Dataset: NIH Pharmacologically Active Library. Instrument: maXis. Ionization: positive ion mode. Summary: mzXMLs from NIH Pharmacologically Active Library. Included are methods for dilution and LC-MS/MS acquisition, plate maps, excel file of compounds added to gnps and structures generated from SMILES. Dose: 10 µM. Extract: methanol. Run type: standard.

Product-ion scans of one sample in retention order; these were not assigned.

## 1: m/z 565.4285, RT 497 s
mass: 95.0827, 121.0960, 150.1265, 158.9564, 165.1690, 194.0056, 201.1591, 210.0313, 226.9387, 230.1462, 245.1264, 252.8763, 255.1806, 282.2926, 306.1274, 316.1504, 327.2920, 343.1355, 397.2407, 406.2526, 422.3228, 451.2371, 467.7950, 468.4108, 505.3255, 513.4698, 517.3242, 520.2709, 525.3908, 545.7166, 555.2945, 561.3519, 562.3380, 562.3993, 563.2681, 563.3665
relative abundance: 11, 11, 8, 11, 8, 7, 9, 11, 8, 10, 7, 10, 9, 8, 13, 10, 7, 8, 9, 8, 8, 8, 8, 10, 12, 7, 8, 8, 8, 9, 11, 9, 8, 8, 14, 100

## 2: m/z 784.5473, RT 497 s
mass: 58.9254, 122.0965, 123.0964, 124.0724, 124.0890, 125.0928, 146.0983, 149.0967, 158.9639, 184.8902, 187.0742, 200.8656, 226.9546, 233.1756, 240.8480, 289.3148, 294.1422, 350.2173, 357.1797, 383.1411, 418.1000, 427.9286, 439.2021, 440.1985, 495.2594, 539.8461, 551.3163, 552.0723, 607.3810, 608.3979, 663.0214, 750.4767, 780.8542, 780.9988, 781.5212, 782.0140
relative abundance: 19, 100, 52, 18, 51, 17, 16, 17, 16, 22, 21, 19, 27, 18, 18, 17, 17, 17, 15, 18, 15, 15, 37, 16, 26, 20, 57, 21, 29, 17, 17, 17, 18, 17, 29, 20

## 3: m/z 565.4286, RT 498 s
mass: 95.0808, 107.0471, 130.0065, 132.9850, 133.9830, 134.0890, 137.0973, 139.9740, 146.0600, 158.9602, 173.0657, 174.9324, 187.1098, 189.0204, 200.8573, 207.0366, 226.9511, 227.9655, 233.2184, 242.9471, 273.1605, 276.2460, 282.2786, 283.2702, 304.1313, 307.1733, 315.1535, 329.1855, 341.3095, 372.2621, 411.9413, 537.4307, 546.0891, 562.8767, 563.3770, 563.7877
relative abundance: 11, 12, 16, 11, 12, 12, 15, 16, 12, 32, 14, 17, 13, 11, 14, 12, 13, 16, 11, 11, 13, 12, 12, 12, 13, 13, 12, 14, 11, 12, 11, 12, 12, 13, 100, 12

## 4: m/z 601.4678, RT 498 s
mass: 98.9831, 135.0009, 149.0701, 159.9669, 175.8523, 186.8050, 200.9533, 207.9512, 213.1554, 216.9117, 219.1747, 221.1830, 249.7383, 258.0824, 284.8239, 302.1464, 304.1563, 328.1632, 329.1627, 351.9892, 382.2591, 403.4976, 416.2791, 429.2806, 451.2164, 459.2936, 468.5448, 510.8308, 586.1999, 588.0277, 598.3657, 598.4650, 598.5575, 598.8789, 599.4521, 601.4653
relative abundance: 5, 5, 5, 6, 5, 6, 7, 5, 5, 5, 5, 5, 6, 7, 5, 7, 6, 18, 9, 5, 6, 6, 6, 5, 5, 6, 7, 6, 7, 6, 5, 5, 5, 5, 6, 100

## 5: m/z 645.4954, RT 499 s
mass: 128.9542, 133.0860, 158.9666, 167.1627, 168.0388, 170.9331, 175.9526, 184.8866, 228.2240, 240.9530, 242.9513, 257.1974, 307.9971, 340.1229, 341.2176, 363.4136, 385.7850, 386.9039, 388.1930, 397.2411, 409.0539, 409.1465, 465.7658, 510.4080, 525.3275, 549.3731, 605.3759, 605.4138, 607.3867, 641.9188, 642.3889, 642.4305, 642.5997, 643.0792, 643.4578, 643.5638
relative abundance: 86, 58, 67, 57, 59, 65, 59, 52, 52, 68, 94, 74, 64, 61, 61, 54, 70, 65, 70, 59, 67, 78, 75, 55, 62, 71, 68, 70, 52, 61, 55, 87, 100, 86, 64, 62

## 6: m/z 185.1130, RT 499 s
mass: 45.9850, 51.0220, 68.0003, 78.9987, 98.9565, 114.9471, 118.9613, 120.9406, 126.9669, 128.0554, 128.1117, 129.0659, 130.9455, 131.0708, 141.0711, 142.0610, 143.0710, 144.0703, 154.9049, 155.0569, 156.0603, 157.0701, 158.0920, 162.0733, 165.0668, 166.0656, 169.0750, 169.0931, 170.0819, 171.0788, 171.1153, 171.9781, 173.0735
relative abundance: 22, 30, 28, 28, 33, 38, 31, 50, 63, 32, 9, 31, 41, 43, 32, 32, 33, 36, 34, 38, 100, 38, 35, 27, 42, 30, 38, 28, 43, 13, 36, 43, 32

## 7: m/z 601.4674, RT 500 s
mass: 74.9774, 173.1266, 175.9612, 190.9993, 198.1256, 211.1038, 214.1541, 240.9537, 269.8633, 275.2720, 278.0728, 311.3046, 327.6538, 328.1584, 329.1669, 340.0104, 341.1086, 352.7826, 365.3451, 376.2371, 412.2136, 433.3539, 433.8968, 439.6788, 441.3456, 452.2630, 455.3200, 466.8249, 550.3834, 598.3309, 598.7789, 599.3217, 599.4610, 599.5226, 599.8655, 601.4632
relative abundance: 10, 13, 15, 13, 12, 14, 12, 13, 10, 11, 12, 15, 11, 38, 11, 10, 13, 14, 13, 15, 10, 18, 14, 12, 15, 10, 12, 12, 12, 10, 13, 11, 11, 12, 13, 100

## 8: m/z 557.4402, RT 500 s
mass: 142.9407, 151.0260, 186.0529, 199.1355, 203.0899, 216.9213, 225.0488, 226.2746, 245.1183, 265.9475, 288.2677, 311.3046, 314.1767, 326.3616, 327.1424, 338.1156, 341.1932, 348.2328, 353.3399, 356.3167, 360.3217, 375.1916, 392.2284, 392.2757, 431.0325, 442.3288, 477.4507, 496.7606, 509.4976, 543.6428, 544.6085, 554.3689, 554.8769, 555.3514, 555.4722, 557.4388
relative abundance: 8, 6, 6, 6, 9, 6, 6, 6, 8, 7, 6, 7, 6, 6, 7, 6, 7, 7, 8, 6, 6, 7, 6, 7, 7, 6, 7, 6, 7, 9, 7, 7, 6, 9, 6, 100

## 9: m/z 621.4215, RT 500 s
mass: 128.1145, 160.1287, 168.8893, 172.0754, 221.1483, 241.9594, 242.9542, 245.0248, 280.8978, 282.1936, 292.0514, 311.3019, 340.3775, 352.2408, 362.1905, 391.1924, 404.3512, 407.0733, 410.3689, 411.1434, 438.7903, 481.4384, 490.1331, 494.4786, 527.3569, 565.4364, 569.5045, 577.3304, 578.4501, 583.3191, 594.4036, 603.4147, 618.5527, 619.3202, 619.4159, 621.4192
relative abundance: 10, 11, 10, 11, 12, 11, 9, 12, 12, 10, 9, 17, 12, 13, 10, 12, 11, 11, 11, 11, 9, 9, 11, 10, 17, 13, 11, 14, 10, 10, 12, 11, 12, 9, 30, 100

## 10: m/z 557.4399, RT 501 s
mass: 109.1041, 117.0869, 135.0036, 137.1232, 144.0802, 158.9670, 159.1176, 184.8885, 185.8844, 221.1954, 272.2518, 277.1737, 288.0173, 290.1662, 292.9019, 295.0861, 301.1446, 333.0544, 335.3795, 338.6607, 357.1470, 376.2096, 429.2693, 436.9322, 444.3565, 474.3499, 488.1120, 519.4921, 540.8010, 543.4703, 554.3743, 554.5462, 554.8650, 555.3574, 555.4443, 557.4341
relative abundance: 12, 14, 8, 15, 10, 14, 14, 12, 10, 12, 9, 11, 10, 9, 10, 10, 12, 10, 7, 11, 13, 8, 8, 9, 8, 9, 8, 10, 9, 12, 22, 9, 12, 13, 9, 100

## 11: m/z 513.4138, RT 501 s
mass: 95.0850, 109.1061, 122.0972, 123.0845, 124.0935, 128.9560, 146.0977, 149.1313, 158.9645, 163.1448, 168.0908, 178.0476, 190.8807, 199.0875, 217.1585, 244.8438, 250.1826, 251.2195, 259.0944, 265.7881, 268.1687, 314.8329, 330.1837, 331.8821, 333.9667, 336.8091, 383.2607, 391.2194, 409.8040, 436.2044, 473.2798, 493.2881, 493.3588, 511.8042, 511.8492, 513.4083
relative abundance: 10, 8, 8, 8, 9, 8, 9, 8, 8, 10, 8, 9, 7, 9, 8, 9, 8, 11, 8, 8, 8, 11, 8, 9, 9, 10, 8, 9, 9, 9, 9, 8, 7, 10, 10, 100

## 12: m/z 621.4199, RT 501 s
mass: 129.9864, 157.0954, 158.9681, 169.1013, 186.0065, 209.8907, 213.1066, 227.0564, 240.9648, 242.8495, 242.9694, 286.0514, 288.1490, 305.1611, 311.2866, 323.1510, 338.1957, 340.3538, 342.2417, 358.1634, 364.8160, 423.3393, 433.2787, 480.9400, 482.1062, 489.7976, 493.3058, 554.2650, 565.4214, 579.3370, 579.3735, 606.4000, 617.3792, 618.4206, 619.4061, 621.4149
relative abundance: 14, 15, 17, 15, 16, 14, 16, 15, 16, 19, 17, 18, 14, 13, 16, 13, 14, 13, 19, 16, 14, 17, 15, 15, 14, 19, 14, 13, 13, 29, 14, 14, 16, 24, 52, 100

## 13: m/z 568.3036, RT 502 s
mass: 147.1163, 173.9767, 174.9811, 175.9723, 211.0368, 227.2001, 244.1118, 249.0190, 250.0055, 268.0168, 269.0209, 289.0961, 290.0924, 305.0750, 306.0687, 307.0703, 308.0712, 324.0812, 325.0851, 326.0838, 344.0444, 361.1318, 362.1331, 363.1324, 364.1306, 400.1087, 456.1759, 457.1719, 458.1729, 512.2337, 513.2388, 514.2395, 515.2477, 565.4294, 566.4343, 568.2988
relative abundance: 13, 62, 5, 5, 5, 4, 6, 5, 12, 13, 4, 11, 4, 7, 58, 18, 9, 20, 4, 4, 6, 8, 39, 11, 7, 14, 75, 15, 5, 76, 31, 13, 6, 7, 10, 100

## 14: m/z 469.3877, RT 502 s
mass: 115.0561, 129.9847, 156.8633, 169.0933, 184.0245, 197.1010, 198.9552, 210.0721, 210.9529, 235.1252, 243.8074, 244.0841, 268.9740, 271.0016, 286.2159, 308.1372, 318.7362, 323.2436, 330.2195, 340.0278, 350.2814, 352.1800, 359.1882, 369.1545, 383.9619, 392.7517, 407.3212, 427.2833, 441.9886, 445.2752, 445.3214, 467.3364, 467.8304, 467.8606, 469.3836
relative abundance: 6, 20, 5, 13, 11, 7, 7, 10, 6, 9, 7, 6, 12, 5, 8, 5, 8, 5, 6, 6, 10, 12, 11, 5, 7, 12, 6, 8, 8, 9, 6, 8, 6, 5, 100

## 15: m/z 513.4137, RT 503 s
mass: 53.8964, 102.0010, 120.0777, 152.0719, 184.8814, 200.8576, 213.1033, 225.1407, 229.0971, 230.8084, 234.7897, 250.1886, 252.8781, 259.9309, 273.0731, 284.8438, 286.1419, 288.7977, 289.9082, 316.7176, 336.8167, 347.1407, 381.8276, 383.0226, 401.2064, 406.7831, 408.7916, 434.2481, 469.3643, 475.2991, 487.8211, 499.3756, 510.4024, 511.2993, 511.3938, 513.4118
relative abundance: 21, 21, 21, 13, 14, 15, 19, 16, 13, 20, 13, 19, 13, 14, 17, 16, 14, 17, 14, 19, 14, 14, 17, 15, 18, 15, 23, 16, 17, 20, 14, 16, 20, 14, 19, 100

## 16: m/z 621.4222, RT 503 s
mass: 107.9650, 129.9910, 131.0709, 136.0019, 145.9543, 150.1244, 158.9592, 165.1028, 171.1389, 174.0754, 174.9089, 213.0075, 224.9884, 227.2031, 275.1128, 289.1597, 310.2651, 311.2932, 332.7706, 341.3614, 364.9866, 399.8401, 411.1544, 419.0334, 420.2280, 437.2769, 452.3845, 502.3690, 511.2498, 520.2720, 532.4319, 596.3932, 618.3956, 618.9074, 619.4127, 621.4160
relative abundance: 11, 10, 9, 9, 10, 10, 10, 11, 9, 11, 10, 10, 13, 13, 11, 10, 10, 15, 11, 13, 9, 12, 11, 10, 9, 10, 10, 9, 9, 9, 12, 9, 15, 14, 14, 100

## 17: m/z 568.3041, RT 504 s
mass: 96.0450, 112.0219, 117.0675, 147.1170, 161.1388, 173.9770, 175.9705, 244.1144, 249.0183, 250.0084, 268.0184, 289.0989, 300.1764, 305.0748, 306.0701, 307.0729, 308.0710, 324.0814, 325.0847, 326.0860, 345.1626, 362.1322, 363.1357, 364.1359, 380.1459, 400.1148, 401.1120, 456.1744, 457.1797, 458.1669, 512.2360, 513.2385, 514.2521, 565.4234, 566.4219, 568.3008
relative abundance: 3, 10, 4, 22, 4, 61, 5, 8, 4, 9, 16, 10, 5, 10, 100, 16, 5, 34, 10, 5, 6, 37, 10, 7, 4, 25, 6, 74, 23, 7, 71, 24, 8, 5, 6, 72

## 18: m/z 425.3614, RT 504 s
mass: 151.9567, 155.0763, 158.0899, 170.9725, 173.1342, 183.0136, 213.0717, 227.1614, 236.1154, 242.2749, 248.1530, 263.1694, 265.1427, 268.1230, 268.8862, 282.9627, 283.2440, 302.0986, 324.3220, 331.1356, 334.2832, 338.3384, 340.1897, 346.8742, 363.3159, 365.2342, 378.2352, 391.2508, 393.3047, 407.2965, 409.2924, 422.3856, 422.4347, 423.1805, 423.3203, 425.3563
relative abundance: 22, 22, 24, 20, 20, 19, 27, 23, 18, 16, 18, 28, 24, 25, 19, 19, 21, 16, 19, 21, 19, 26, 20, 26, 20, 20, 22, 24, 30, 25, 25, 21, 21, 25, 47, 100

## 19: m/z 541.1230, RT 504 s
mass: 65.8819, 109.0853, 116.0747, 122.0862, 126.9724, 132.9807, 139.0293, 150.0441, 182.9032, 184.8789, 195.0945, 197.9657, 202.9591, 223.0939, 224.0612, 224.1357, 228.1374, 261.2260, 283.0474, 300.0610, 301.0582, 302.1678, 303.0507, 310.1989, 357.1470, 357.2636, 367.2072, 373.1628, 417.0213, 448.2838, 485.3849, 487.0571, 498.3893, 516.3666, 539.1867, 539.3493
relative abundance: 69, 100, 70, 72, 66, 75, 58, 70, 81, 72, 67, 67, 59, 69, 58, 59, 77, 59, 78, 61, 70, 62, 59, 67, 58, 58, 64, 75, 61, 64, 61, 77, 64, 66, 58, 59

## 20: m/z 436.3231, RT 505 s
mass: 100.0744, 137.0857, 236.0601, 248.7770, 254.1393, 259.2158, 275.0236, 290.0912, 309.9804, 311.1737, 324.1965, 325.2045, 337.1697, 338.9569, 350.2004, 351.2207, 364.2238, 365.2318, 365.2802, 378.2265, 379.2436, 380.2571, 381.2611, 382.2516, 394.0031, 401.9083, 404.2521, 406.2704, 407.2748, 412.2245, 420.2859, 421.2879, 426.1444, 432.5078, 433.2200, 436.3202
relative abundance: 1, 1, 1, 1, 1, 1, 1, 1, 2, 1, 1, 1, 1, 2, 1, 2, 4, 1, 1, 2, 2, 16, 3, 1, 1, 1, 1, 6, 3, 1, 9, 5, 1, 1, 1, 100

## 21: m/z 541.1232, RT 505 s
mass: 128.9558, 129.9817, 131.0390, 149.0581, 184.8891, 189.0370, 213.1091, 266.0246, 268.9870, 276.9944, 281.0672, 285.0184, 292.7925, 299.0513, 299.0753, 300.0606, 301.0532, 325.7102, 344.7825, 344.9747, 352.0941, 374.2350, 381.7731, 388.1188, 404.2100, 406.7108, 441.2858, 456.3386, 472.8246, 484.1573, 503.2794, 515.7419, 537.1266, 537.4911, 539.3477, 541.1202
relative abundance: 10, 9, 12, 8, 8, 8, 12, 9, 9, 10, 9, 13, 8, 18, 10, 9, 16, 9, 8, 8, 10, 8, 10, 9, 9, 9, 7, 7, 10, 8, 8, 9, 9, 8, 8, 100

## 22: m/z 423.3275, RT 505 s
mass: 101.0624, 105.1429, 135.0681, 142.9522, 156.0815, 179.0553, 180.9325, 187.0664, 198.1343, 253.0152, 255.1652, 264.1196, 293.1536, 295.1540, 300.3537, 310.1879, 319.2090, 336.2288, 340.3435, 350.8441, 351.2177, 361.1902, 365.2407, 366.2272, 366.3034, 372.3085, 376.2553, 377.1670, 377.2327, 385.1797, 391.2681, 391.2992, 405.2070, 407.2841, 408.2943, 423.3246
relative abundance: 5, 5, 6, 7, 6, 7, 7, 5, 6, 5, 5, 5, 6, 5, 5, 7, 6, 5, 6, 6, 5, 5, 8, 5, 6, 5, 6, 8, 5, 6, 14, 5, 6, 24, 12, 100

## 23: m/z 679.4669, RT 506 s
mass: 109.0727, 115.0732, 124.0889, 129.9885, 133.9992, 142.0540, 158.9542, 184.9761, 200.9563, 209.7635, 263.1174, 327.0766, 332.0521, 336.9262, 338.3452, 345.8773, 379.9436, 383.1238, 405.3192, 419.2452, 439.2119, 439.3270, 495.2656, 513.4167, 527.3051, 539.3847, 542.3008, 623.0190, 631.3932, 632.4189, 664.4482, 675.4522, 676.9687, 677.4247, 677.4748, 679.4586
relative abundance: 11, 12, 14, 10, 11, 15, 14, 12, 11, 13, 13, 17, 13, 12, 13, 13, 14, 19, 12, 12, 13, 12, 17, 12, 12, 12, 12, 12, 12, 13, 19, 12, 16, 11, 21, 100

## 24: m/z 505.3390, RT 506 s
mass: 107.9635, 112.0507, 121.1115, 129.9862, 140.8822, 149.9683, 152.0620, 166.0735, 218.0714, 262.7947, 287.1494, 294.8737, 298.3009, 316.2430, 323.2543, 335.2077, 381.1823, 389.2215, 433.3401, 437.0068, 457.7172, 460.2842, 465.1994, 465.3134, 470.8099, 476.2845, 502.3591, 502.4224, 503.3162, 503.3955, 505.3317
relative abundance: 17, 21, 20, 12, 14, 16, 17, 17, 20, 12, 11, 16, 15, 22, 15, 15, 12, 17, 16, 20, 22, 11, 13, 26, 21, 15, 15, 16, 29, 16, 100

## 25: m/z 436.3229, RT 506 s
mass: 65.0139, 91.0565, 121.0991, 179.1033, 184.8903, 201.8177, 229.0880, 229.1754, 264.1389, 272.9908, 276.1951, 308.9746, 309.1617, 309.9751, 324.1971, 324.3581, 333.1810, 337.2112, 349.1758, 350.2035, 351.2210, 365.2225, 366.2362, 375.3409, 378.2436, 380.2550, 381.2617, 383.2301, 400.7480, 406.2733, 407.2845, 420.2849, 421.2935, 422.2859, 425.4544, 436.3191
relative abundance: 5, 4, 5, 5, 5, 4, 5, 5, 4, 5, 4, 7, 4, 5, 5, 5, 4, 5, 6, 6, 6, 8, 5, 5, 4, 21, 8, 5, 4, 6, 6, 13, 25, 5, 4, 100

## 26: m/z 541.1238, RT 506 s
mass: 107.0719, 129.9817, 134.9964, 137.1160, 147.0705, 147.1180, 149.0435, 158.0921, 184.8902, 193.1190, 202.8936, 207.0253, 265.9597, 283.2771, 284.0481, 299.0719, 301.0095, 302.0775, 329.9699, 330.9540, 342.0015, 344.8231, 347.9793, 356.4359, 372.3507, 396.0443, 410.3999, 472.3529, 483.3824, 536.1953, 537.8003, 538.3432, 538.3909, 539.3699, 539.3950, 541.1197
relative abundance: 10, 10, 8, 14, 11, 13, 8, 9, 12, 10, 11, 8, 8, 9, 8, 8, 13, 9, 9, 10, 8, 10, 8, 9, 8, 8, 11, 10, 9, 9, 13, 10, 14, 10, 10, 100

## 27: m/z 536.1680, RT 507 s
mass: 137.0927, 147.0645, 149.0426, 158.9667, 192.8738, 193.7953, 207.0284, 221.0847, 225.0402, 225.1526, 239.0920, 252.7166, 258.7993, 264.9609, 266.9962, 267.8000, 281.0535, 282.0497, 284.0280, 290.0437, 299.0596, 300.0602, 306.8946, 318.7943, 324.9814, 326.9689, 327.9633, 329.9735, 342.9997, 344.9747, 398.9928, 399.7883, 416.0265, 426.8061, 463.2867, 533.3339
relative abundance: 27, 60, 45, 20, 21, 20, 21, 24, 19, 22, 22, 22, 24, 21, 21, 21, 100, 29, 19, 19, 31, 34, 20, 27, 20, 34, 23, 20, 23, 37, 25, 23, 20, 24, 20, 24

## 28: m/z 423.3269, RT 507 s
mass: 136.0762, 149.0241, 156.9879, 170.9384, 176.9866, 184.8976, 225.0988, 225.1377, 226.7802, 232.2135, 239.1280, 254.1107, 277.1727, 293.1740, 310.1704, 310.2089, 321.1678, 337.1893, 338.2134, 347.1592, 350.2260, 351.2020, 365.2413, 366.2462, 378.1959, 378.2578, 381.2483, 383.1705, 391.0259, 392.2815, 395.3000, 406.9356, 407.2908, 408.2782, 409.2999, 419.3593
relative abundance: 18, 20, 20, 19, 20, 24, 30, 16, 21, 26, 18, 20, 29, 20, 22, 34, 17, 15, 16, 16, 22, 15, 20, 15, 29, 17, 18, 18, 24, 21, 27, 15, 100, 23, 26, 15

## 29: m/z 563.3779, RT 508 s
mass: 111.0167, 158.9669, 173.0765, 184.8887, 190.1362, 201.1626, 226.9604, 232.2169, 258.2461, 272.9780, 312.8546, 315.1436, 370.1422, 374.7015, 387.1788, 389.2023, 389.2534, 405.2596, 416.2232, 425.3195, 429.8178, 449.2251, 487.3119, 495.2793, 506.3433, 523.3369, 528.3026, 539.8431, 559.2289, 559.8881, 560.3846, 561.1462, 561.3958, 563.3708
relative abundance: 9, 13, 8, 9, 12, 11, 8, 11, 11, 9, 11, 10, 13, 13, 11, 9, 16, 9, 8, 9, 11, 16, 10, 9, 9, 16, 12, 9, 8, 17, 12, 9, 14, 100

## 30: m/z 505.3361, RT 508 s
mass: 106.0816, 129.9932, 130.0250, 130.0726, 158.9669, 162.9922, 167.0846, 174.0126, 184.8810, 200.1335, 203.1038, 215.1014, 226.0737, 229.1516, 252.8625, 254.2507, 264.1422, 284.2364, 321.9996, 331.1681, 344.2953, 387.8567, 390.2318, 457.2896, 463.3730, 465.3085, 481.3634, 483.3042, 487.3250, 490.3350, 502.3160, 502.3936, 503.3044, 503.3559, 503.3961, 505.3309
relative abundance: 11, 10, 14, 10, 10, 14, 8, 13, 14, 12, 10, 11, 11, 9, 10, 8, 12, 11, 10, 12, 9, 17, 12, 8, 13, 10, 13, 10, 10, 10, 10, 28, 12, 8, 9, 100

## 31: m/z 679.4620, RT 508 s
mass: 107.9636, 122.0994, 133.9787, 135.0081, 184.8951, 185.8979, 226.9508, 247.2008, 252.8689, 270.9659, 303.3141, 325.1756, 365.3407, 367.7986, 387.2297, 392.3066, 407.2815, 413.4342, 427.2468, 434.2942, 441.2738, 495.2615, 496.2720, 553.3328, 573.9343, 593.8932, 607.3721, 608.3974, 654.7011, 661.5330, 664.9468, 677.0265, 677.3958, 677.4614, 677.8450, 679.4632
relative abundance: 12, 12, 17, 15, 14, 16, 18, 13, 13, 13, 14, 19, 13, 18, 13, 13, 18, 13, 19, 12, 15, 31, 15, 16, 14, 12, 14, 12, 21, 17, 12, 19, 29, 25, 15, 100

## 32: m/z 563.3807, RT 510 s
mass: 107.9738, 120.9977, 122.1498, 139.0737, 162.1495, 180.1783, 185.8895, 226.9508, 261.0841, 335.8529, 337.0939, 338.1050, 367.2525, 372.1088, 389.2450, 393.1596, 394.1515, 405.3231, 407.2247, 412.1194, 420.7503, 443.3450, 447.2597, 449.2160, 449.2601, 450.2195, 450.2545, 465.2895, 521.2847, 522.2394, 529.0341, 561.2350, 561.3973, 561.6878, 561.8529, 563.3761
relative abundance: 18, 12, 12, 20, 12, 12, 14, 18, 24, 22, 22, 16, 12, 14, 15, 28, 14, 14, 17, 16, 15, 14, 14, 23, 14, 16, 14, 20, 17, 13, 25, 14, 15, 15, 13, 100

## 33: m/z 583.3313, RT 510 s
mass: 109.0665, 158.9609, 162.9082, 165.1207, 166.9596, 180.1009, 187.1508, 226.9481, 233.9060, 240.8917, 242.8478, 243.9394, 262.0047, 273.3362, 315.0089, 371.2454, 379.3231, 387.1235, 441.2983, 452.2786, 455.2889, 462.1992, 469.2866, 469.3857, 475.1167, 497.2787, 535.2617, 539.3153, 562.4570, 579.8518, 580.3464, 581.2612, 581.3542, 581.3690, 581.4792
relative abundance: 65, 89, 51, 61, 41, 48, 51, 54, 43, 48, 48, 51, 58, 43, 48, 66, 35, 52, 46, 67, 51, 47, 34, 66, 57, 54, 39, 33, 35, 51, 49, 49, 90, 49, 100

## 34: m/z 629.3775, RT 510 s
mass: 48.0291, 80.0050, 107.9738, 129.9885, 173.1208, 215.1245, 235.0459, 252.8717, 255.1588, 255.2669, 269.8462, 322.8571, 362.2538, 363.2849, 377.9172, 388.2482, 445.3381, 448.3000, 463.1839, 502.2484, 503.6768, 556.4640, 564.3514, 568.3682, 582.4332, 585.3140, 586.3401, 593.7372, 602.4062, 608.4888, 623.3618, 626.4397, 626.4865, 627.0745, 627.5430, 629.3756
relative abundance: 20, 18, 19, 18, 15, 12, 16, 20, 13, 19, 12, 13, 11, 15, 13, 16, 14, 12, 17, 13, 13, 18, 11, 17, 20, 19, 13, 13, 13, 14, 14, 13, 13, 18, 27, 100

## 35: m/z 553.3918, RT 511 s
mass: 122.0926, 129.9862, 147.0890, 148.0755, 148.9560, 156.0839, 184.8894, 242.1103, 243.9441, 260.1586, 264.1741, 281.0070, 285.0082, 287.3044, 299.0614, 299.3472, 337.1819, 349.9683, 356.0751, 385.2087, 431.2749, 465.2292, 483.5616, 511.2990, 513.2833, 515.0684, 527.0489, 528.2468, 546.8431, 550.6246, 551.3409, 551.3554, 551.3707, 551.6256, 551.6990, 551.8860
relative abundance: 24, 55, 22, 28, 22, 27, 30, 26, 34, 22, 22, 27, 37, 27, 27, 24, 27, 27, 29, 24, 31, 29, 25, 22, 34, 26, 37, 22, 21, 70, 52, 45, 100, 35, 40, 33

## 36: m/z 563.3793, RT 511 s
mass: 57.0146, 125.1420, 158.9642, 166.0016, 180.1863, 184.8849, 189.0096, 198.0941, 206.1384, 220.9493, 226.9408, 243.1458, 321.2247, 343.0512, 363.1753, 387.2408, 393.1638, 394.1364, 413.2554, 417.2301, 423.2442, 449.2198, 450.1982, 450.2405, 469.4718, 487.4252, 503.3015, 505.2805, 519.2642, 526.3409, 546.5080, 560.3767, 561.0510, 561.3719, 561.4065, 563.3716
relative abundance: 12, 13, 23, 11, 16, 10, 12, 12, 12, 10, 10, 14, 12, 14, 11, 13, 13, 14, 11, 11, 12, 15, 14, 11, 13, 11, 12, 10, 15, 11, 11, 14, 12, 25, 26, 100

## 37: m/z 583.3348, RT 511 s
mass: 121.0567, 133.0929, 195.0358, 242.1134, 243.9379, 245.0364, 267.1814, 301.1682, 303.1368, 306.1661, 341.1295, 356.3306, 357.1388, 362.8563, 363.1710, 377.2789, 419.1798, 419.2531, 441.3023, 449.7085, 466.3504, 475.3248, 492.0280, 497.2754, 498.2731, 499.2819, 532.3260, 537.3386, 539.3362, 540.3265, 580.4028, 581.2549, 581.3378, 581.3730, 581.4774, 583.3320
relative abundance: 42, 49, 48, 31, 56, 36, 69, 32, 47, 40, 35, 39, 49, 45, 49, 55, 51, 39, 45, 29, 35, 58, 33, 68, 49, 66, 66, 39, 53, 29, 55, 41, 39, 100, 34, 65

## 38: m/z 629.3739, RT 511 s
mass: 156.9529, 172.0487, 182.1151, 184.8921, 185.8867, 187.1561, 213.0161, 246.8312, 256.1740, 308.3152, 312.2841, 341.3685, 347.0775, 358.1890, 372.0971, 401.2580, 476.5189, 491.3263, 508.2790, 524.2653, 540.3417, 543.3300, 584.3030, 584.3415, 587.3138, 607.0460, 626.3941, 626.4386, 626.4862, 626.9174, 627.2636, 627.3800, 627.5335, 627.6625, 627.8719
relative abundance: 78, 77, 70, 72, 80, 69, 73, 48, 59, 47, 66, 69, 70, 58, 66, 47, 53, 53, 47, 58, 77, 50, 67, 58, 47, 56, 100, 58, 56, 66, 53, 48, 94, 56, 55

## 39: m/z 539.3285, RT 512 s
mass: 113.0730, 122.0973, 173.1264, 199.1746, 235.0461, 266.0219, 282.2850, 293.3144, 295.1102, 309.1254, 310.0378, 336.7991, 346.4038, 378.8357, 385.1519, 386.1655, 422.2345, 441.2140, 442.2198, 459.2260, 460.2347, 471.4805, 487.8792, 494.0667, 496.8933, 497.2763, 497.9947, 498.2791, 499.2725, 501.2642, 515.2949, 516.2900, 537.3338, 537.3668, 537.3801, 539.3266
relative abundance: 3, 3, 2, 3, 5, 3, 3, 2, 3, 3, 4, 2, 3, 3, 4, 3, 3, 33, 9, 3, 2, 3, 3, 3, 3, 100, 3, 40, 3, 2, 5, 7, 7, 4, 6, 10

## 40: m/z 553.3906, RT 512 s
mass: 158.9545, 202.8487, 214.1540, 215.0374, 215.0841, 216.9212, 225.0754, 230.1230, 268.9712, 283.2844, 285.8159, 301.2726, 313.1895, 314.1798, 321.3112, 344.1367, 357.2751, 377.2877, 385.2039, 393.2063, 413.6814, 441.3118, 465.2477, 467.3235, 481.7831, 485.3634, 492.5460, 509.8566, 544.0740, 548.7451, 550.6255, 551.3473, 551.3820, 551.5228, 551.6229, 553.3860
relative abundance: 11, 13, 12, 12, 16, 11, 11, 13, 10, 14, 16, 12, 12, 10, 14, 10, 12, 12, 15, 12, 15, 13, 11, 12, 14, 10, 12, 10, 14, 12, 20, 32, 22, 10, 16, 100
